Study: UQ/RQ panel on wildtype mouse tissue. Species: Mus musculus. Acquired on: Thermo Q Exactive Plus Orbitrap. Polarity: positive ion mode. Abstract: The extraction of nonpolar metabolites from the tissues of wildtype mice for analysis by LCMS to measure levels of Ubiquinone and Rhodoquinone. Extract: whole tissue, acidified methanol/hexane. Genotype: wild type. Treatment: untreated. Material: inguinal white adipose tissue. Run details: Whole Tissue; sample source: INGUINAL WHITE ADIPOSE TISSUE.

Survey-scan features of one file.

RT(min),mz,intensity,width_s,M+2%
8.03,702.535,1.6e4,4,-
8.04,916.694,4.7e4,4,-
8.04,855.635,4.4e4,10,-
8.04,951.699,3.7e4,8,-
8.04,947.688,3.2e4,22,-
8.04,671.470,3.0e4,18,-
8.04,837.607,2.9e4,12,-
8.04,928.709,2.8e4,10,-
8.04,819.599,2.7e4,85,-
8.04,930.670,2.4e4,13,-
8.04,601.534,2.4e4,1,-
8.04,963.711,2.3e4,4,-
8.04,809.583,2.3e4,1,-
8.04,632.646,2.0e4,10,-
8.04,788.599,2.0e4,17,-
8.04,950.681,2.0e4,3,-
8.04,828.622,1.9e4,8,-
8.04,803.593,1.8e4,2,-
8.04,675.513,1.7e4,5,-
8.04,730.559,1.7e4,13,-
8.04,783.612,1.7e4,2,-
8.04,630.483,1.7e4,4,-
8.04,946.712,1.7e4,3,-
8.04,693.473,1.5e4,7,-
8.04,807.583,1.5e4,4,-
8.04,727.465,1.7e4,2,-
8.04,851.598,1.5e4,1,-
8.04,744.584,1.5e4,2,-
8.04,767.529,1.8e4,1,-
8.04,826.590,1.5e4,2,-
8.05,888.683,1.9e4,2,-
8.05,651.454,1.9e4,15,-
8.05,786.599,1.5e4,1,-
8.05,799.572,3.5e4,24,-
8.05,837.597,3.1e4,1,-
8.05,631.479,2.8e4,34,-
8.05,950.697,2.5e4,1,-
8.05,859.672,2.5e4,1,-
8.05,809.592,2.5e4,1,-
8.05,821.618,2.3e4,9,-
8.05,864.654,2.3e4,2,-
8.05,815.636,2.1e4,2,-
8.05,600.471,2.0e4,50,-
8.05,946.730,1.9e4,3,-
8.05,796.641,1.8e4,4,-
8.05,948.711,1.6e4,2,-
8.05,964.724,1.6e4,28,-
8.05,743.534,1.6e4,3,-
8.05,854.609,1.5e4,2,-
8.05,968.718,1.5e4,3,-
8.05,839.671,4.3e4,1,-
8.05,906.686,3.9e4,3,-
8.05,793.578,2.0e4,2,-
8.05,845.605,1.9e4,13,-
8.05,928.196,1.9e4,2,-
8.05,833.609,1.6e4,1,-
8.05,781.600,1.6e4,2,-
8.05,789.598,1.4e4,2,-
8.05,853.729,1.4e4,3,-
8.05,757.576,2.8e4,3,-
8.05,726.464,2.2e4,4,-
8.05,880.756,2.0e4,4,-
8.05,810.573,1.7e4,3,-
8.05,710.511,1.5e4,1,-
8.05,751.538,1.5e4,1,-
8.06,644.505,2.8e4,106,-
8.06,829.616,1.9e4,11,-
8.06,902.705,1.5e4,1,-
8.06,610.593,3.4e4,9,-
8.06,861.606,2.3e4,2,-
8.06,901.664,2.2e4,2,-
8.06,759.564,2.2e4,7,-
8.06,856.655,2.0e4,1,-
8.06,961.712,1.9e4,14,-
8.06,605.412,1.8e4,7,-
8.06,713.431,1.7e4,2,-
8.07,750.530,1.7e4,31,-
8.07,851.607,1.5e4,3,-
8.07,672.536,2.1e4,8,-
8.07,601.519,2.0e4,2,-
8.07,619.437,2.0e4,1,-
8.07,716.552,1.7e4,2,-
8.07,821.611,1.5e4,1,-
8.07,710.515,1.5e4,5,-
8.07,817.592,1.5e4,4,-
8.07,853.631,2.1e4,2,-
8.07,774.578,2.0e4,46,-
8.07,713.449,1.6e4,4,-
8.07,911.259,1.5e4,2,-
8.07,614.484,1.7e4,2,-
8.07,900.800,1.7e4,1,-
8.08,737.550,2.2e4,3,-
8.08,697.654,1.6e4,37,-
8.08,760.576,2.0e4,10,-
8.08,705.505,1.5e4,3,-
8.08,963.724,1.9e4,2,-
8.08,660.498,1.5e4,33,-
8.08,902.714,1.5e4,1,-
8.08,906.658,4.8e4,2,-
8.08,811.576,3.8e4,43,-
8.08,813.605,3.7e4,12,-
8.08,926.708,3.2e4,4,-
8.08,858.671,3.2e4,59,-
8.08,899.745,3.1e4,2,-
8.08,673.484,2.8e4,2,-
8.08,953.720,2.8e4,3,-
8.08,859.685,2.7e4,14,-
8.08,827.600,2.7e4,6,-
8.08,825.577,2.5e4,4,-
8.08,874.785,2.3e4,2,-
8.08,864.647,2.3e4,5,-
8.08,969.723,2.3e4,36,-
8.08,783.583,2.2e4,2,-
8.08,793.582,2.2e4,2,-
8.08,821.622,2.0e4,2,-
8.08,619.443,1.9e4,2,-
8.08,812.615,1.9e4,1,-
8.08,948.702,1.7e4,3,-
8.08,955.713,1.5e4,4,-
8.08,862.761,1.5e4,5,-
8.08,699.517,1.5e4,5,-
8.08,747.535,1.5e4,4,-
8.09,635.462,1.8e4,2,-
8.09,971.731,1.6e4,5,-
8.09,611.599,1.5e4,33,-
8.09,900.786,1.5e4,1,-
8.10,673.493,2.8e4,4,-
8.10,847.629,1.9e4,6,-
8.10,713.431,1.8e4,1,-
8.10,810.548,1.7e4,2,-
8.10,767.547,1.6e4,3,-
8.10,601.519,2.2e4,12,-
8.10,888.667,2.0e4,1,-
8.10,851.596,1.9e4,4,-
8.10,650.444,1.6e4,7,-
8.10,823.598,1.5e4,2,-
8.10,769.590,1.9e4,1,-
8.10,705.511,1.7e4,3,-
8.11,910.261,4.0e4,12,-
8.11,950.284,2.2e4,12,-
8.11,929.186,2.8e4,10,-
8.11,853.721,1.5e4,1,-
8.11,831.624,1.5e4,1,-
8.11,837.610,2.8e4,4,-
8.11,948.686,1.9e4,2,-
8.11,642.520,1.7e4,1,-
8.11,614.488,1.6e4,2,-
8.11,954.741,1.6e4,2,-
8.11,744.579,1.5e4,3,-
8.11,688.530,2.2e4,8,-
8.12,927.189,3.9e4,10,-
8.12,942.718,2.6e4,22,-
8.12,825.576,2.3e4,1,-
8.12,702.404,2.2e4,3,-
8.12,874.799,2.0e4,2,-
8.12,737.539,2.0e4,1,-
8.12,965.701,1.9e4,1,-
8.12,946.722,1.7e4,1,-
8.12,632.648,2.0e4,7,-
8.12,817.595,1.7e4,2,-
8.12,925.730,4.8e4,1,-
8.12,948.284,2.6e4,14,-
8.12,795.600,1.8e4,1,-
8.13,856.648,2.1e4,4,-
8.13,793.578,1.7e4,2,-
8.13,797.571,2.1e4,1,-
8.13,815.642,1.6e4,1,-
8.13,949.286,2.5e4,11,-
8.13,616.466,2.1e4,198,-
8.13,727.467,1.6e4,1,-
8.14,737.551,2.0e4,4,-
8.14,969.735,1.5e4,2,-
8.14,785.570,3.4e4,6,-
8.14,783.589,2.4e4,2,-
8.14,788.603,2.1e4,3,-
8.14,878.744,1.9e4,7,-
8.14,747.533,1.8e4,2,-
8.14,830.631,1.6e4,2,-
8.14,955.734,1.5e4,2,-
8.14,721.501,1.5e4,4,-
8.14,863.656,4.7e4,85,-
8.14,941.725,4.6e4,8,-
8.14,669.421,3.6e4,49,-
8.14,673.492,2.9e4,5,-
8.14,837.594,2.6e4,1,-
8.14,825.601,2.4e4,1,-
8.14,619.436,2.3e4,3,-
8.14,930.666,2.3e4,10,-
8.14,861.623,2.1e4,11,-
8.14,755.568,1.8e4,3,-
8.14,930.184,1.8e4,1,-
8.14,730.565,1.6e4,3,-
8.14,902.719,1.5e4,3,-
8.14,799.575,3.6e4,5,-
8.14,880.646,1.9e4,2,-
8.14,959.710,1.8e4,13,-
8.14,781.602,1.7e4,1,-
8.15,948.691,2.2e4,1,-
8.15,946.727,1.7e4,3,-
8.15,926.750,3.0e4,2,-
8.15,785.580,2.9e4,1,-
8.15,853.617,1.8e4,2,-
8.15,793.589,1.7e4,1,-
8.15,687.447,1.5e4,13,-
8.16,716.549,1.5e4,2,-
8.16,745.547,1.9e4,1,-
8.16,727.448,1.8e4,3,-
8.16,675.503,1.8e4,3,-
8.16,726.452,1.7e4,3,-
8.16,614.490,1.7e4,4,-
8.16,757.580,2.4e4,6,-
8.16,874.804,2.3e4,4,-
8.16,814.637,1.7e4,1,-
8.16,704.516,1.6e4,19,-
8.17,949.687,3.9e4,35,-
8.17,840.669,3.2e4,1,-
8.17,825.588,2.7e4,2,-
8.17,819.599,2.4e4,5,-
8.17,827.600,2.3e4,3,-
8.17,713.432,2.1e4,8,-
8.17,963.719,2.0e4,7,-
8.17,649.456,1.9e4,1,-
8.17,817.586,1.8e4,4,-
8.17,930.183,1.6e4,2,-
8.17,642.513,1.6e4,3,-
8.17,849.628,1.5e4,1,-
8.17,873.753,1.4e4,3,-
8.17,951.779,4.6e4,2,-
8.17,903.668,4.0e4,52,-
8.17,899.747,3.8e4,4,-
8.17,787.586,3.2e4,11,-
8.17,773.567,3.0e4,86,-
8.17,928.188,3.0e4,12,-
8.17,953.733,2.8e4,11,-
8.17,702.415,2.8e4,23,-
8.17,879.759,2.5e4,6,-
8.17,864.639,2.4e4,1,-
8.17,900.782,1.9e4,1,-
8.17,851.605,1.8e4,4,-
8.17,800.575,1.7e4,4,-
8.17,776.574,1.7e4,7,-
8.17,957.693,1.7e4,1,-
8.17,648.484,1.6e4,2,-
8.17,812.605,1.9e4,1,-
8.17,674.495,1.4e4,2,-
8.17,781.594,1.9e4,3,-
8.17,844.719,1.5e4,2,-
8.17,751.521,1.5e4,2,-
8.18,811.580,3.7e4,4,-
8.18,969.722,2.0e4,2,-
8.18,771.602,2.0e4,2,-
8.18,853.721,1.7e4,3,-
8.18,729.538,1.7e4,9,-
8.18,621.432,2.7e4,1,-
8.18,645.455,2.7e4,4,-
8.18,835.584,2.6e4,9,-
8.18,759.570,2.4e4,5,-
8.18,967.719,2.3e4,5,-
8.18,950.689,2.3e4,7,-
8.18,737.540,2.0e4,1,-
8.18,815.650,1.9e4,2,-
8.18,777.574,1.7e4,3,-
8.18,671.471,3.0e4,15,-
8.18,677.471,2.1e4,3,-
8.18,705.505,1.8e4,2,-
8.18,786.584,1.7e4,2,-
8.18,904.674,2.2e4,14,-
8.18,965.716,2.1e4,11,-
8.18,619.438,2.1e4,2,-
8.18,793.585,2.0e4,9,-
8.18,723.510,1.8e4,11,-
8.18,707.492,1.8e4,11,-
8.18,730.559,1.7e4,6,-
8.18,930.872,1.6e4,1,-
8.18,651.453,1.6e4,4,-
8.19,927.723,3.7e4,2,-
8.19,947.692,2.9e4,1,-
8.19,783.580,2.2e4,1,-
8.19,904.834,2.0e4,4,-
8.19,706.497,2.0e4,9,-
8.19,814.625,1.9e4,1,-
8.19,788.592,1.8e4,4,-
8.19,821.612,1.8e4,3,-
8.19,656.495,1.6e4,2,-
8.19,957.708,1.5e4,1,-
8.19,733.543,1.5e4,6,-
8.19,702.531,1.5e4,4,-
8.19,942.730,2.4e4,1,-
8.19,853.630,2.3e4,5,-
8.19,631.475,2.2e4,5,-
8.19,819.593,2.1e4,1,-
8.19,969.739,1.8e4,5,-
8.19,810.552,1.8e4,2,-
8.19,715.486,1.5e4,2,-
8.19,743.535,1.4e4,3,-
8.19,823.583,2.0e4,2,-
8.19,747.541,1.6e4,5,-
8.20,750.531,1.7e4,6,-
8.20,789.589,1.5e4,2,-
8.20,880.657,3.2e4,24,-
8.20,827.606,2.5e4,1,-
8.20,601.534,2.3e4,2,-
8.20,829.617,1.8e4,1,-
8.20,793.577,1.8e4,1,-
8.20,631.568,1.8e4,7,-
8.20,716.552,1.7e4,9,-
8.20,705.505,1.6e4,4,-
8.20,879.760,1.9e4,1,-
8.21,672.535,2.0e4,3,-
8.21,666.644,2.0e4,3,-
8.21,819.610,1.9e4,1,-
8.21,755.563,1.7e4,3,-
8.21,946.724,1.6e4,5,-
8.21,856.646,2.2e4,5,-
8.21,635.460,2.2e4,10,-
8.21,706.503,1.7e4,5,-
8.21,647.476,2.6e4,1,-
8.21,942.713,2.5e4,1,-
8.21,721.499,1.5e4,11,-
8.22,899.762,3.4e4,2,-
8.22,809.582,2.9e4,5,-
8.22,731.561,2.3e4,3,-
8.22,810.571,1.5e4,3,-
8.22,947.704,3.1e4,2,-
8.22,827.596,2.4e4,2,-
8.22,673.486,2.4e4,2,-
8.22,928.698,2.0e4,1,-
8.22,751.531,1.9e4,3,-
8.22,753.519,1.8e4,6,-
8.22,795.611,1.8e4,2,-
8.22,691.502,1.5e4,3,-
8.22,880.753,1.5e4,2,-
8.22,727.464,1.5e4,2,-
8.23,688.532,2.0e4,5,-
8.23,660.498,1.6e4,11,-
8.23,952.789,2.7e4,1,-
8.23,773.573,2.4e4,2,-
8.23,731.550,2.1e4,2,-
8.23,814.615,2.0e4,1,-
8.23,965.724,1.9e4,2,-
8.23,942.728,1.8e4,1,-
8.23,666.642,1.7e4,12,-
8.23,642.519,1.7e4,3,-
8.23,872.773,2.1e4,1,-
8.23,959.718,1.5e4,1,-
8.23,675.512,1.5e4,2,-
8.24,864.644,2.1e4,4,-
8.24,957.286,1.8e4,5,-
8.24,965.716,1.9e4,4,-
8.24,902.729,1.7e4,2,-
8.24,948.705,1.5e4,2,-
8.24,827.606,2.1e4,1,-
8.24,642.511,1.5e4,2,-
8.25,874.803,1.9e4,4,-
8.25,730.565,1.7e4,5,-
8.25,905.830,2.0e4,6,-
8.25,767.530,1.6e4,3,-
8.25,773.571,2.0e4,1,-
8.25,888.682,1.8e4,3,-
8.25,813.615,2.8e4,1,-
8.25,800.590,1.8e4,2,-
8.26,621.439,2.6e4,4,-
8.26,726.452,1.9e4,3,-
8.26,713.450,1.7e4,1,-
8.26,815.637,1.7e4,1,-
8.26,821.621,1.7e4,2,-
8.26,788.599,1.9e4,10,-
8.26,635.454,1.7e4,3,-
8.26,786.588,1.6e4,1,-
8.26,726.465,1.6e4,1,-
8.27,941.722,3.8e4,5,-
8.27,649.448,2.5e4,4,-
8.27,677.477,2.3e4,5,-
8.27,769.601,2.2e4,3,-
8.27,847.628,2.0e4,4,-
8.27,944.735,1.9e4,5,-
8.27,731.560,1.7e4,2,-
8.27,803.596,1.5e4,5,-
8.27,799.573,3.8e4,8,-
8.27,785.570,3.6e4,17,-
8.27,801.599,3.2e4,1,-
8.27,673.491,3.1e4,11,-
8.27,947.676,2.7e4,1,-
8.27,928.759,2.6e4,2,-
8.27,950.685,2.4e4,6,-
8.27,797.570,2.4e4,4,-
8.27,967.726,2.4e4,14,-
8.27,845.613,1.9e4,3,-
8.27,788.602,1.9e4,3,-
8.27,619.437,1.9e4,3,-
8.27,814.637,1.9e4,4,-
8.27,791.558,1.9e4,8,-
8.27,693.474,1.8e4,15,-
8.27,795.572,1.8e4,2,-
8.27,838.628,1.7e4,3,-
8.27,961.696,1.6e4,3,-
8.27,854.624,1.4e4,1,-
8.27,963.711,1.8e4,3,-
8.28,941.737,3.8e4,1,-
8.28,927.755,4.0e4,7,-
